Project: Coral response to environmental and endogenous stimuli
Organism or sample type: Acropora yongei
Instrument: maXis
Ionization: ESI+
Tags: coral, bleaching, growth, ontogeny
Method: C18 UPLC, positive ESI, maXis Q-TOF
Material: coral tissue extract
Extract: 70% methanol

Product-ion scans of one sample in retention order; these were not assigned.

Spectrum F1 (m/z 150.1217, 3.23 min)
{93.0670, 7},
{94.0680, 6},
{103.0493, 5},
{106.0138, 5},
{107.0738, 7},
{107.0944, 4},
{116.0562, 5},
{118.0651, 6},
{119.0793, 5},
{120.0801, 24},
{121.0901, 10},
{134.0028, 6},
{134.0972, 35},
{135.0115, 8},
{135.1029, 100},
{136.1058, 15},
{136.9492, 5},
{141.0718, 5}

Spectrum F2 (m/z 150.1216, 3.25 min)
{94.0643, 4},
{103.0515, 6},
{104.9990, 5},
{105.0347, 5},
{105.9239, 6},
{107.0720, 5},
{109.0850, 5},
{112.9684, 5},
{117.0705, 5},
{118.0956, 8},
{120.0815, 39},
{121.0843, 11},
{128.9849, 5},
{134.0962, 46},
{135.1033, 100},
{136.1042, 6},
{137.1172, 5},
{148.1095, 5}

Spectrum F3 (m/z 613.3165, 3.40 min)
{123.0734, 65},
{184.0823, 78},
{191.0706, 62},
{234.1180, 82},
{282.1095, 91},
{307.1573, 79},
{336.1649, 100},
{338.9035, 65},
{355.0806, 78},
{368.0296, 71},
{393.1067, 77},
{395.0979, 70},
{396.1628, 66},
{502.1964, 69},
{524.0688, 70},
{532.0170, 66},
{532.2373, 81},
{533.3123, 74}

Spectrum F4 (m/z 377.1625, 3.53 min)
{117.1028, 22},
{121.0311, 19},
{137.0239, 22},
{166.9446, 20},
{167.0269, 19},
{181.0547, 20},
{201.0913, 31},
{203.0575, 21},
{219.0194, 20},
{225.9979, 22},
{253.1790, 20},
{287.1417, 27},
{287.1664, 21},
{305.1579, 100},
{306.1604, 21},
{314.9037, 21},
{317.1291, 23},
{335.0653, 20}

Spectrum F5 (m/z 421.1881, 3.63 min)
{139.1120, 26},
{149.0626, 22},
{161.0926, 23},
{165.0674, 27},
{169.0958, 23},
{183.1115, 24},
{275.1389, 23},
{305.1654, 28},
{313.1329, 23},
{328.2104, 27},
{331.1740, 54},
{349.1850, 100},
{350.1853, 32},
{359.1461, 25},
{361.0570, 23},
{366.1497, 25},
{395.0227, 25},
{419.2749, 25}

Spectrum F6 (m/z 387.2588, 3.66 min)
{106.0834, 11},
{115.0357, 15},
{137.0935, 12},
{139.0086, 13},
{163.0459, 12},
{178.1186, 55},
{188.9171, 14},
{191.0759, 13},
{205.0844, 12},
{205.1312, 100},
{206.1356, 25},
{212.0851, 12},
{225.0417, 13},
{237.1452, 12},
{242.0091, 12},
{253.0645, 12},
{310.9530, 12},
{322.0452, 12}

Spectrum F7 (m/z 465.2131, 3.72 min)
{112.0880, 51},
{141.9549, 52},
{153.0520, 54},
{179.0970, 56},
{211.0929, 58},
{215.0378, 59},
{225.0420, 61},
{259.1255, 52},
{277.1145, 55},
{305.1030, 63},
{327.9907, 56},
{335.1756, 64},
{363.0036, 56},
{375.2044, 100},
{393.2083, 98},
{407.2153, 59},
{431.2073, 54},
{463.1914, 95}

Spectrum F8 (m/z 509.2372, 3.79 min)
{184.0720, 73},
{214.0269, 88},
{247.1298, 91},
{252.0755, 79},
{289.1465, 75},
{297.0579, 79},
{311.1508, 74},
{328.1790, 78},
{333.1696, 78},
{343.0867, 75},
{343.1530, 74},
{347.0905, 75},
{365.1272, 87},
{377.1233, 86},
{404.1619, 87},
{419.2235, 100},
{437.2262, 86},
{438.2350, 90}

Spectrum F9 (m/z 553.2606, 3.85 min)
{144.0587, 94},
{151.0495, 86},
{181.0759, 86},
{219.1341, 77},
{226.0132, 92},
{249.1071, 95},
{281.1776, 82},
{285.1024, 80},
{312.0774, 78},
{315.1047, 75},
{349.9727, 74},
{351.0569, 100},
{371.9957, 75},
{402.2705, 91},
{458.0211, 83},
{497.2004, 80},
{504.2232, 74},
{519.1781, 86}

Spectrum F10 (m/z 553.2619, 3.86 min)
{104.1086, 77},
{115.9661, 92},
{174.0670, 79},
{177.0519, 77},
{237.0534, 78},
{265.1086, 81},
{283.1800, 84},
{297.0329, 100},
{304.0851, 85},
{307.1118, 75},
{328.0842, 82},
{352.0270, 81},
{353.1294, 88},
{363.1740, 78},
{366.0088, 92},
{432.3751, 84},
{457.1610, 79},
{468.1494, 86}

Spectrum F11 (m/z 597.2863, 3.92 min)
{123.0801, 83},
{127.0348, 83},
{157.0965, 89},
{169.0985, 100},
{184.0770, 85},
{251.1152, 81},
{251.1373, 90},
{253.0554, 96},
{261.0352, 89},
{283.1166, 93},
{297.1600, 93},
{311.1570, 81},
{315.1401, 90},
{319.1521, 83},
{323.1466, 81},
{337.1583, 82},
{369.0040, 79},
{391.4041, 83}

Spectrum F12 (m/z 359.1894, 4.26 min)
{95.0511, 23},
{161.9602, 28},
{167.0164, 18},
{172.0224, 17},
{177.0880, 100},
{187.0835, 18},
{188.9199, 17},
{191.0706, 18},
{199.1091, 20},
{207.0940, 23},
{209.0247, 17},
{217.0620, 19},
{239.0985, 21},
{270.9701, 19},
{298.1933, 17},
{300.2279, 18},
{316.9762, 19},
{318.0365, 20}

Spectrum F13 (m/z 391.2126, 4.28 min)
{111.0811, 6},
{137.0146, 5},
{145.1046, 7},
{157.0592, 6},
{162.0465, 5},
{177.0870, 100},
{177.1162, 8},
{178.0903, 11},
{203.0631, 6},
{203.9859, 6},
{207.0970, 53},
{208.0963, 11},
{220.9025, 6},
{253.1371, 15},
{270.0441, 5},
{276.9325, 5},
{287.0482, 6},
{328.9215, 5}

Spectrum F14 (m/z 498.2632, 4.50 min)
{104.1069, 64},
{105.1121, 10},
{131.0679, 10},
{133.1036, 10},
{164.1177, 10},
{184.0723, 100},
{185.0730, 11},
{196.1353, 10},
{207.0126, 11},
{258.1074, 24},
{273.0940, 11},
{275.1897, 10},
{291.0066, 11},
{315.2071, 17},
{362.0978, 10},
{397.1736, 11},
{480.3190, 11},
{495.3014, 11}

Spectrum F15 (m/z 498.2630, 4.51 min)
{104.1057, 53},
{111.1187, 12},
{114.9781, 10},
{171.0840, 10},
{184.0719, 100},
{185.0788, 14},
{186.0912, 11},
{224.0458, 11},
{232.9288, 10},
{258.1100, 23},
{259.0580, 10},
{262.0681, 11},
{308.0822, 10},
{330.0698, 12},
{331.0830, 10},
{356.1389, 10},
{392.8975, 15},
{481.2673, 12}

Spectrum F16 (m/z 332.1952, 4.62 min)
{108.9894, 12},
{109.0683, 11},
{119.0404, 13},
{119.0838, 13},
{129.0685, 13},
{135.1134, 13},
{136.0624, 100},
{137.0622, 17},
{137.1032, 12},
{142.0831, 14},
{155.0926, 12},
{158.9329, 12},
{172.1192, 12},
{181.1645, 12},
{183.0822, 12},
{193.0927, 12},
{246.0699, 13},
{311.1995, 12}

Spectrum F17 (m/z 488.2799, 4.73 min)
{106.0713, 65},
{146.0794, 60},
{149.0894, 66},
{159.1135, 64},
{176.0683, 62},
{185.0882, 60},
{211.0207, 59},
{262.9422, 68},
{282.8823, 77},
{284.2228, 66},
{299.0499, 67},
{327.7061, 63},
{339.0099, 66},
{381.1175, 60},
{391.4238, 59},
{413.2601, 79},
{470.2874, 100},
{485.2123, 63}

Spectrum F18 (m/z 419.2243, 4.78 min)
{111.0475, 6},
{161.0902, 6},
{183.0659, 6},
{189.0706, 7},
{219.0999, 7},
{221.1145, 100},
{222.1165, 23},
{223.1303, 7},
{235.1363, 6},
{239.0587, 6},
{239.1237, 18},
{243.0909, 7},
{260.1357, 6},
{281.1678, 6},
{295.0813, 6},
{316.8844, 6},
{362.2041, 6},
{417.2064, 6}

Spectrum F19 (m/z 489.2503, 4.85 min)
{107.9675, 75},
{118.0826, 79},
{149.1284, 80},
{155.0777, 70},
{173.0238, 84},
{187.0184, 71},
{253.0366, 75},
{259.1609, 86},
{277.1810, 74},
{315.1384, 99},
{323.9917, 76},
{329.1588, 100},
{371.1291, 78},
{374.1922, 76},
{394.1338, 79},
{403.1594, 71},
{419.2185, 86},
{462.1624, 71}

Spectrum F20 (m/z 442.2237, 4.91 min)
{96.0415, 21},
{138.0558, 19},
{138.1026, 41},
{143.0314, 21},
{183.0016, 19},
{205.0820, 19},
{219.0463, 19},
{222.1055, 26},
{225.0276, 27},
{226.0668, 100},
{227.0672, 24},
{233.2333, 19},
{251.1316, 20},
{273.0486, 22},
{296.2660, 19},
{314.1631, 22},
{323.1223, 21},
{395.0318, 21}

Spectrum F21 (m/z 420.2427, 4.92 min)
{96.0459, 18},
{127.0565, 16},
{138.0553, 100},
{140.0647, 14},
{141.0651, 16},
{143.0885, 23},
{168.0662, 23},
{169.1015, 18},
{175.0325, 15},
{178.9962, 16},
{184.0990, 14},
{211.1455, 15},
{222.0847, 18},
{227.1042, 14},
{271.0856, 15},
{274.1481, 15},
{327.1559, 15},
{371.1911, 16}

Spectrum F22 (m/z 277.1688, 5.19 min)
{101.0610, 14},
{109.0652, 22},
{111.0455, 16},
{113.9880, 16},
{119.0869, 30},
{125.0574, 23},
{137.0597, 100},
{138.0614, 36},
{149.0165, 17},
{151.0740, 14},
{152.9461, 13},
{157.0666, 17},
{163.0029, 13},
{184.0661, 14},
{204.0653, 12},
{215.0553, 14},
{243.0879, 17},
{275.2557, 14}

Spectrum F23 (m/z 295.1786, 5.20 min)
{105.0713, 11},
{106.0753, 8},
{109.0639, 15},
{111.0684, 8},
{123.0823, 9},
{124.0380, 8},
{137.0593, 100},
{138.0618, 9},
{145.0948, 9},
{147.1162, 13},
{149.1307, 8},
{153.0692, 10},
{172.1295, 9},
{180.0597, 9},
{185.0421, 14},
{229.0693, 9},
{240.1090, 10},
{279.1856, 10}

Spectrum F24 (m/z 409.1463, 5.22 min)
{105.0325, 72},
{124.1000, 62},
{134.1065, 64},
{136.9259, 62},
{139.0415, 62},
{167.0910, 100},
{169.0337, 65},
{205.1299, 60},
{215.0610, 64},
{215.0961, 65},
{230.2907, 64},
{235.1025, 72},
{246.1882, 65},
{276.1643, 60},
{290.8944, 71},
{295.1494, 67},
{341.2118, 63},
{357.9176, 60}

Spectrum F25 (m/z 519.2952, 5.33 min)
{104.1073, 100},
{109.1036, 62},
{121.0661, 59},
{136.0469, 77},
{139.0018, 61},
{159.1111, 58},
{190.1641, 61},
{235.8571, 69},
{273.1403, 58},
{276.8762, 73},
{301.1497, 80},
{316.8845, 63},
{371.1597, 59},
{377.9075, 61},
{383.0823, 70},
{417.2195, 65},
{445.2237, 62},
{461.2681, 59}

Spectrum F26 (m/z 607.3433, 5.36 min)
{110.0768, 73},
{125.0556, 72},
{144.0639, 75},
{156.0337, 93},
{188.1030, 72},
{223.1330, 73},
{233.1392, 72},
{336.2463, 77},
{352.0581, 79},
{365.1501, 74},
{381.2040, 75},
{393.2343, 77},
{399.0212, 77},
{410.8591, 90},
{462.1848, 84},
{493.4814, 80},
{512.7830, 75},
{605.3504, 100}

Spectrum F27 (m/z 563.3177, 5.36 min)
{118.0876, 51},
{119.0907, 34},
{151.1209, 47},
{157.0670, 32},
{184.0748, 48},
{195.0615, 32},
{202.9899, 37},
{209.0973, 37},
{221.1160, 35},
{249.0231, 41},
{336.6771, 36},
{355.0180, 34},
{378.0670, 32},
{428.2483, 35},
{503.2645, 38},
{504.2963, 36},
{554.2479, 36},
{561.3275, 100}

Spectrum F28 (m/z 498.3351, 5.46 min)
{104.1061, 100},
{124.9981, 20},
{125.0262, 19},
{133.0599, 18},
{153.0519, 20},
{184.0740, 42},
{194.2001, 21},
{203.1026, 19},
{224.8508, 18},
{267.1247, 20},
{287.1757, 18},
{328.1695, 18},
{359.2215, 19},
{364.3165, 18},
{397.2012, 21},
{419.1690, 19},
{453.2123, 19},
{480.3534, 18}

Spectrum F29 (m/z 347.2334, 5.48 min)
{103.0544, 23},
{105.0693, 100},
{107.9674, 15},
{117.0704, 13},
{119.0251, 14},
{132.0564, 17},
{137.0598, 16},
{145.1021, 15},
{155.0929, 15},
{185.0477, 16},
{213.1480, 14},
{215.0408, 14},
{220.1270, 20},
{227.1548, 22},
{233.1234, 18},
{243.1844, 43},
{244.1863, 19},
{246.1541, 15}

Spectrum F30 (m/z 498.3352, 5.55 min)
{104.1061, 100},
{124.0737, 20},
{144.0781, 18},
{153.0670, 18},
{181.1164, 17},
{183.0150, 21},
{184.0734, 57},
{185.0738, 17},
{231.1264, 18},
{246.1044, 20},
{301.1292, 21},
{331.1635, 17},
{335.2176, 17},
{344.2892, 17},
{413.1976, 23},
{419.2555, 18},
{495.2552, 21},
{496.3008, 19}

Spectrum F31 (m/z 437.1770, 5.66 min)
{95.0512, 44},
{105.0693, 44},
{130.0720, 47},
{139.0393, 55},
{157.0641, 68},
{189.0979, 45},
{197.1252, 100},
{207.0328, 52},
{221.1311, 45},
{249.0696, 52},
{250.9860, 64},
{283.1770, 52},
{297.1292, 56},
{303.1189, 69},
{348.3367, 54},
{373.2060, 45},
{383.1912, 64},
{403.2413, 48}

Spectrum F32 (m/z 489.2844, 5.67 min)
{147.0818, 72},
{164.0642, 67},
{177.1316, 76},
{191.0405, 77},
{220.9409, 75},
{227.0858, 80},
{229.0875, 71},
{231.1253, 70},
{259.1800, 66},
{271.0785, 68},
{276.0819, 66},
{343.0048, 100},
{346.3264, 75},
{370.0868, 79},
{393.2372, 69},
{399.1713, 78},
{407.1151, 85},
{436.2867, 68}

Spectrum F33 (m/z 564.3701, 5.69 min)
{147.1156, 39},
{149.1332, 36},
{173.0970, 36},
{184.0728, 96},
{218.9958, 38},
{249.1670, 38},
{278.0895, 46},
{300.2455, 38},
{328.0882, 38},
{379.2347, 46},
{439.3809, 62},
{477.2770, 43},
{496.1585, 36},
{499.2976, 43},
{512.2862, 36},
{561.3788, 100},
{561.8845, 60},
{562.3865, 68}

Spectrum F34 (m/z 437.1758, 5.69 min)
{119.0881, 86},
{124.0846, 88},
{127.0752, 69},
{136.9307, 78},
{157.1001, 76},
{159.1211, 76},
{161.1282, 86},
{191.1423, 68},
{195.0332, 100},
{195.1166, 87},
{207.1245, 72},
{233.1162, 85},
{234.0908, 85},
{281.1111, 69},
{299.0053, 69},
{309.1664, 69},
{345.2502, 69},
{411.3141, 74}

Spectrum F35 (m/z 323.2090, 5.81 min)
{93.0749, 12},
{109.0638, 14},
{111.0393, 12},
{111.0791, 13},
{112.0629, 12},
{123.0814, 12},
{125.0628, 12},
{127.1181, 13},
{137.0591, 100},
{138.0683, 36},
{139.0701, 12},
{147.1207, 12},
{157.0993, 14},
{161.0972, 12},
{175.1140, 12},
{183.0877, 15},
{198.0748, 13},
{241.2087, 12}

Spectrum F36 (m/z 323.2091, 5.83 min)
{95.0882, 15},
{105.0715, 12},
{109.0635, 21},
{111.0183, 14},
{111.0434, 13},
{137.0598, 100},
{137.0963, 13},
{138.0633, 27},
{149.1334, 14},
{152.0813, 13},
{161.0972, 12},
{162.0467, 12},
{164.1144, 12},
{165.0882, 14},
{171.1182, 13},
{175.1075, 12},
{183.1227, 14},
{209.1546, 19}

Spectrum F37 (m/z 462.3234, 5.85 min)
{104.1064, 100},
{121.0618, 13},
{132.1042, 21},
{147.0841, 19},
{164.9220, 14},
{176.0818, 14},
{184.0681, 14},
{185.0100, 15},
{185.1074, 14},
{189.1639, 17},
{225.0184, 13},
{250.0665, 14},
{251.1314, 13},
{252.1385, 15},
{261.0875, 19},
{293.0613, 17},
{293.2317, 14},
{405.2665, 14}

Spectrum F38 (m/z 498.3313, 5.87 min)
{104.1070, 64},
{125.0005, 16},
{146.0989, 10},
{149.0970, 10},
{167.0656, 11},
{181.0227, 12},
{184.0739, 30},
{203.0350, 10},
{228.0558, 11},
{266.2844, 10},
{267.2867, 14},
{303.1738, 9},
{326.3039, 100},
{327.3098, 25},
{330.1357, 11},
{362.8753, 10},
{425.1071, 10},
{439.2437, 10}

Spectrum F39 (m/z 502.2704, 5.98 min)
{107.9674, 20},
{117.0726, 17},
{147.0794, 17},
{147.1185, 17},
{185.1316, 28},
{203.1763, 22},
{204.1820, 18},
{228.1036, 21},
{269.2254, 22},
{330.2691, 27},
{361.2728, 100},
{362.2704, 19},
{427.1894, 19},
{443.2496, 23},
{445.2573, 19},
{446.2644, 20},
{499.3242, 17},
{500.3065, 24}

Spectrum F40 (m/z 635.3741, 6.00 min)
{107.9655, 67},
{133.1062, 70},
{184.0740, 61},
{185.0588, 60},
{195.1169, 59},
{199.1686, 59},
{216.1575, 59},
{226.9474, 100},
{247.0670, 64},
{318.1013, 57},
{318.2326, 75},
{329.1819, 60},
{333.1040, 64},
{338.1244, 61},
{364.1769, 72},
{395.2769, 60},
{459.3392, 57},
{481.1273, 60}

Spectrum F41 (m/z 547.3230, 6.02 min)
{104.1087, 100},
{107.0492, 50},
{151.1426, 57},
{152.0885, 49},
{165.0881, 54},
{184.0735, 56},
{192.9295, 51},
{261.9783, 51},
{267.1283, 49},
{270.0899, 54},
{293.2076, 52},
{294.1694, 52},
{323.0288, 53},
{333.0055, 49},
{359.1729, 84},
{433.2991, 59},
{441.0345, 62},
{510.2793, 60}

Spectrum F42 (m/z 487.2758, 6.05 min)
{91.0563, 69},
{119.0837, 70},
{137.0587, 72},
{143.0834, 68},
{149.1331, 74},
{160.0486, 77},
{161.1280, 67},
{174.0959, 78},
{184.0770, 100},
{216.1266, 70},
{219.1066, 72},
{243.1431, 70},
{334.1756, 90},
{346.6929, 76},
{356.1202, 67},
{388.1898, 68},
{397.2687, 69},
{466.1623, 67}

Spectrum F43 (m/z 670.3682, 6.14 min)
{124.9987, 16},
{184.0719, 100},
{216.0752, 15},
{239.0773, 17},
{256.1644, 16},
{272.0920, 19},
{320.2547, 26},
{321.2443, 19},
{325.0242, 18},
{361.2806, 25},
{362.7081, 15},
{369.1190, 16},
{375.1271, 16},
{377.2308, 20},
{401.0663, 17},
{518.3083, 16},
{553.3662, 15},
{670.3714, 23}

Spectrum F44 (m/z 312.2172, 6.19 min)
{91.0525, 8},
{93.0727, 9},
{97.9896, 8},
{98.9845, 100},
{112.9873, 8},
{126.0519, 8},
{131.0884, 8},
{135.0137, 8},
{136.0053, 9},
{149.0529, 9},
{150.9737, 8},
{173.0890, 8},
{184.0715, 9},
{186.0695, 8},
{192.9901, 8},
{231.9094, 10},
{286.0979, 9},
{293.2038, 8}

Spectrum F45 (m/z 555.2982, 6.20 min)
{165.0267, 1},
{177.0272, 5},
{184.0734, 2},
{184.9719, 1},
{233.0910, 31},
{234.0927, 3},
{251.0994, 3},
{288.8820, 1},
{289.1537, 100},
{290.1567, 15},
{291.1611, 2},
{291.1911, 1},
{307.1637, 11},
{307.2099, 1},
{308.1681, 3},
{340.1249, 1},
{419.1979, 1},
{497.3251, 1}

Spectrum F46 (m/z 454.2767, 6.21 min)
{98.9851, 23},
{109.1022, 39},
{127.0147, 24},
{135.1156, 21},
{138.0648, 21},
{159.1210, 22},
{184.0743, 21},
{184.0932, 22},
{259.1096, 22},
{277.0716, 20},
{282.2745, 57},
{282.3195, 25},
{289.1509, 22},
{310.0593, 22},
{313.2721, 100},
{314.2770, 42},
{338.2080, 22},
{366.0930, 24}

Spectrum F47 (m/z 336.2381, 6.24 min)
{109.0686, 9},
{112.9876, 8},
{121.0992, 8},
{139.0302, 11},
{146.9832, 8},
{149.0324, 9},
{149.0995, 8},
{152.0912, 8},
{158.0387, 11},
{184.0683, 13},
{220.1303, 100},
{221.1312, 33},
{230.8626, 8},
{234.1399, 12},
{241.1099, 9},
{247.1203, 9},
{299.1849, 8},
{300.0909, 11}

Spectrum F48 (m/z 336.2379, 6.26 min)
{118.9211, 6},
{123.0605, 7},
{125.0024, 8},
{148.1241, 6},
{181.0388, 8},
{185.0967, 6},
{187.1057, 7},
{193.1620, 6},
{196.9783, 6},
{204.8625, 6},
{220.1296, 100},
{221.1366, 28},
{225.0753, 9},
{228.9915, 6},
{242.2050, 6},
{296.1117, 6},
{318.2361, 7},
{331.1998, 6}

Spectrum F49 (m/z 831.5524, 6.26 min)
{104.1073, 23},
{137.1033, 4},
{184.0710, 5},
{311.1752, 3},
{459.2468, 15},
{460.2547, 5},
{465.2614, 4},
{496.3478, 4},
{515.3347, 4},
{517.3184, 3},
{518.3223, 100},
{519.3227, 26},
{520.2772, 5},
{520.3281, 5},
{534.3213, 4},
{603.3073, 4},
{717.3198, 3},
{829.4631, 4}

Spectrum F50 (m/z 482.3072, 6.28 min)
{97.0624, 7},
{107.0845, 7},
{145.0618, 6},
{168.0785, 21},
{183.0368, 7},
{262.9171, 6},
{308.2942, 14},
{310.3091, 100},
{311.1580, 6},
{311.3166, 18},
{312.3110, 8},
{314.2867, 7},
{330.9865, 7},
{332.8211, 6},
{357.2340, 7},
{439.2902, 6},
{439.3194, 9},
{465.2949, 8}

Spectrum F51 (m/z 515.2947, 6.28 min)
{104.1073, 44},
{109.0977, 5},
{118.0863, 5},
{149.1312, 5},
{198.0470, 9},
{216.0604, 13},
{334.2204, 5},
{363.2284, 5},
{421.2879, 5},
{438.2022, 5},
{458.6703, 5},
{459.2492, 100},
{460.2538, 19},
{464.4166, 5},
{499.3004, 6},
{500.2911, 5},
{513.2881, 8},
{513.3220, 8}

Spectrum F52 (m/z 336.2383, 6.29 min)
{94.0281, 21},
{108.0406, 100},
{109.0664, 18},
{112.0145, 18},
{122.0594, 21},
{125.0020, 37},
{135.1205, 19},
{136.0698, 56},
{150.0931, 22},
{183.0312, 17},
{184.0827, 18},
{206.1235, 18},
{209.0540, 17},
{211.0297, 26},
{219.0963, 17},
{220.1301, 96},
{221.1407, 27},
{255.0416, 18}

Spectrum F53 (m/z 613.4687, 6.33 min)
{104.1068, 3},
{184.0734, 12},
{185.0776, 3},
{213.0698, 4},
{239.1267, 4},
{310.0702, 4},
{318.2383, 100},
{319.2448, 38},
{330.0669, 3},
{445.2787, 4},
{468.7663, 3},
{479.2997, 4},
{482.1797, 4},
{483.3574, 6},
{504.3268, 5},
{568.3440, 4},
{573.3517, 4},
{574.3576, 4}

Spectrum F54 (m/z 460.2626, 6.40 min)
{104.1268, 9},
{120.9905, 21},
{122.0573, 8},
{146.0269, 8},
{177.0264, 51},
{184.1078, 16},
{184.1559, 7},
{195.0411, 20},
{221.1168, 8},
{243.1848, 8},
{298.2101, 8},
{337.3331, 10},
{399.3064, 18},
{417.3159, 100},
{418.3198, 16},
{441.3679, 13},
{442.3747, 10},
{457.4798, 9}

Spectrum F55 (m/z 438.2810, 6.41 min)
{109.1019, 6},
{124.0207, 4},
{142.0252, 5},
{155.0110, 17},
{157.1022, 4},
{159.1166, 3},
{173.0767, 3},
{184.0716, 9},
{197.1407, 3},
{209.0803, 4},
{266.2840, 100},
{267.2875, 29},
{268.2921, 5},
{284.2934, 33},
{285.2977, 7},
{298.1982, 3},
{361.2539, 4},
{364.2616, 9}

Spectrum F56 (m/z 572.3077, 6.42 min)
{104.1087, 22},
{133.0697, 14},
{241.0948, 14},
{244.0808, 17},
{290.0792, 23},
{353.1946, 19},
{359.7438, 16},
{395.3054, 14},
{424.2263, 15},
{445.2689, 100},
{446.2701, 37},
{473.8051, 14},
{496.2844, 14},
{504.3424, 89},
{505.3534, 26},
{526.3424, 14},
{534.2985, 14},
{570.3243, 31}

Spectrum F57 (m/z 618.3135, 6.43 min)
{104.1053, 18},
{125.0958, 18},
{184.0665, 25},
{313.2858, 17},
{318.2404, 34},
{319.2471, 27},
{400.6652, 19},
{414.2875, 18},
{421.1616, 21},
{423.2349, 22},
{435.2733, 51},
{436.2762, 21},
{441.2365, 31},
{482.3405, 18},
{524.2442, 21},
{535.2880, 19},
{559.2657, 100},
{560.2704, 47}

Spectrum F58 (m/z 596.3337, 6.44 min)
{104.1068, 15},
{124.9975, 16},
{183.0633, 6},
{184.0729, 100},
{185.0754, 19},
{186.0711, 5},
{189.0751, 7},
{310.3060, 17},
{311.3189, 6},
{340.1913, 6},
{365.7164, 8},
{392.8706, 6},
{393.0481, 6},
{395.2212, 6},
{402.2112, 6},
{482.3877, 7},
{485.2567, 6},
{545.3110, 6}

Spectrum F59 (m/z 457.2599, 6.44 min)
{103.0374, 79},
{121.0979, 66},
{155.0852, 69},
{158.1061, 67},
{175.1082, 66},
{176.1399, 64},
{184.0704, 100},
{185.0587, 85},
{201.0886, 69},
{211.1449, 78},
{274.9161, 78},
{283.0902, 67},
{293.1703, 69},
{296.2143, 69},
{305.0651, 70},
{355.2387, 73},
{363.2657, 65},
{393.1507, 70}

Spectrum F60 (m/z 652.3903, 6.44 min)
{104.1053, 18},
{109.0289, 10},
{143.0098, 10},
{173.0081, 11},
{184.0720, 100},
{185.0760, 23},
{192.0708, 11},
{245.0947, 10},
{256.0722, 10},
{283.0098, 10},
{465.3512, 10},
{479.2629, 13},
{482.3579, 19},
{516.7104, 10},
{531.3937, 10},
{568.3081, 11},
{590.3084, 12},
{649.3220, 11}

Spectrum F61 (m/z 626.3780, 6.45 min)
{113.1293, 7},
{133.0992, 6},
{155.1125, 7},
{184.0730, 100},
{185.0723, 8},
{189.0708, 7},
{232.1141, 7},
{232.1523, 7},
{247.1357, 7},
{249.1044, 7},
{266.1892, 8},
{395.2331, 7},
{426.3675, 7},
{456.2857, 7},
{482.3675, 11},
{520.3404, 7},
{561.3963, 7},
{564.3219, 8}

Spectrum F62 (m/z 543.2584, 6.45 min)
{131.9948, 10},
{147.0144, 100},
{154.1201, 11},
{165.0247, 81},
{177.0894, 12},
{184.0774, 18},
{185.0099, 11},
{206.1120, 10},
{211.0874, 10},
{227.0380, 10},
{236.1477, 10},
{244.9868, 24},
{261.2703, 11},
{305.1555, 15},
{353.0927, 10},
{464.2571, 10},
{481.2318, 10},
{487.2769, 27}

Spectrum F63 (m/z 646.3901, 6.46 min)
{132.0970, 46},
{133.1105, 53},
{184.0700, 79},
{206.0632, 56},
{232.1309, 44},
{238.0751, 45},
{245.2183, 47},
{288.6893, 46},
{302.1382, 43},
{318.2379, 53},
{355.1147, 44},
{402.7300, 43},
{407.2115, 47},
{482.3559, 46},
{510.3061, 43},
{524.6982, 48},
{576.3764, 46},
{589.3029, 100}

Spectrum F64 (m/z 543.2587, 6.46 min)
{104.1088, 12},
{104.9633, 13},
{120.0042, 12},
{147.0139, 100},
{149.0919, 12},
{165.0275, 70},
{184.0679, 19},
{185.0423, 12},
{224.0937, 13},
{244.9874, 24},
{244.9923, 15},
{247.0823, 14},
{283.0900, 14},
{291.1664, 14},
{307.0494, 12},
{312.1409, 13},
{316.2259, 13},
{472.3015, 12}

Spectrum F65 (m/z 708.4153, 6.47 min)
{104.1057, 21},
{168.9640, 12},
{184.0731, 100},
{185.0741, 28},
{277.1147, 19},
{281.1345, 12},
{314.2894, 11},
{332.2541, 11},
{387.0852, 13},
{391.2114, 12},
{485.3528, 11},
{504.3292, 14},
{505.3191, 16},
{524.3563, 11},
{526.1534, 11},
{629.8918, 11},
{672.4385, 13},
{705.4653, 11}

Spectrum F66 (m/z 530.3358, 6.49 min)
{104.1068, 31},
{145.9833, 14},
{146.9796, 23},
{149.0968, 14},
{163.0736, 19},
{184.0734, 15},
{206.0861, 17},
{321.1357, 14},
{327.2920, 15},
{329.1561, 13},
{333.7213, 17},
{361.2616, 13},
{469.2564, 15},
{471.2858, 100},
{472.2865, 46},
{484.2879, 15},
{497.3384, 14},
{499.3554, 14}

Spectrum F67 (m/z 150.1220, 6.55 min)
{91.0564, 2},
{93.0664, 2},
{94.0662, 2},
{103.0552, 3},
{105.0615, 2},
{106.0652, 3},
{107.0693, 5},
{115.0551, 2},
{118.0695, 2},
{120.0804, 22},
{121.0853, 4},
{122.0930, 3},
{122.1194, 2},
{133.0891, 3},
{134.0959, 52},
{135.1035, 100},
{136.1079, 11},
{148.1133, 2}

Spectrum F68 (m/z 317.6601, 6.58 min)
{104.1059, 39},
{124.9999, 49},
{136.9311, 43},
{152.9838, 37},
{170.9990, 91},
{184.0728, 100},
{185.1157, 32},
{189.0057, 80},
{192.9548, 39},
{207.0159, 51},
{210.9655, 44},
{219.1170, 36},
{269.1198, 32},
{270.1628, 60},
{282.1737, 36},
{294.9862, 44},
{302.0799, 36},
{303.6870, 39}

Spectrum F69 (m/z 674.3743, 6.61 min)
{155.1106, 9},
{184.0731, 100},
{195.0703, 9},
{226.9429, 10},
{320.2603, 15},
{378.2536, 9},
{384.2222, 9},
{406.2220, 13},
{424.2431, 10},
{491.3393, 12},
{579.8530, 9},
{613.3127, 55},
{614.3190, 32},
{615.3285, 53},
{616.3364, 33},
{617.2833, 9},
{657.4923, 9},
{672.3929, 30}

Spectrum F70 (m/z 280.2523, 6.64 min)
{94.0702, 14},
{105.0708, 15},
{111.1211, 15},
{118.9202, 33},
{121.0268, 35},
{133.0342, 14},
{136.9304, 100},
{151.1086, 16},
{154.9406, 54},
{160.9668, 14},
{162.9457, 21},
{174.9521, 14},
{192.9555, 22},
{193.9594, 14},
{210.9604, 23},
{210.9835, 14},
{212.9937, 14},
{237.1337, 13}

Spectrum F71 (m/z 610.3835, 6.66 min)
{167.9816, 4},
{184.0716, 100},
{185.0728, 11},
{223.0987, 4},
{227.1147, 5},
{227.1989, 12},
{243.1397, 4},
{314.3056, 4},
{320.2646, 4},
{336.0688, 5},
{339.2856, 6},
{375.6960, 4},
{474.3083, 4},
{524.2670, 7},
{525.2748, 6},
{553.2792, 4},
{575.3755, 4},
{607.4366, 5}

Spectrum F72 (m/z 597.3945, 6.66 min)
{133.0859, 9},
{143.0662, 4},
{147.0401, 3},
{159.0763, 3},
{177.1119, 7},
{184.0714, 82},
{185.0757, 3},
{186.0804, 4},
{227.1989, 100},
{228.2009, 23},
{233.2227, 3},
{328.6745, 5},
{341.3073, 5},
{353.1917, 3},
{433.2555, 3},
{446.1418, 3},
{482.3505, 8},
{583.2599, 3}

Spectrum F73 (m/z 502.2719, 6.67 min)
{104.1081, 13},
{120.9660, 11},
{164.0079, 9},
{176.9932, 7},
{194.9991, 14},
{196.0037, 5},
{339.2856, 62},
{340.2903, 12},
{341.2990, 12},
{379.2778, 19},
{441.2359, 13},
{442.2421, 8},
{445.2701, 21},
{446.2618, 5},
{459.2455, 100},
{460.2531, 24},
{461.2536, 5},
{500.3281, 7}

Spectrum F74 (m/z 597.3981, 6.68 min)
{133.0833, 14},
{149.0647, 6},
{182.1079, 6},
{183.1164, 6},
{184.0721, 100},
{185.0754, 11},
{227.1998, 56},
{228.2010, 25},
{261.0311, 6},
{282.1087, 7},
{318.2310, 7},
{320.2549, 10},
{341.2257, 6},
{342.3074, 6},
{359.1678, 7},
{363.1959, 6},
{482.3519, 7},
{595.3899, 8}
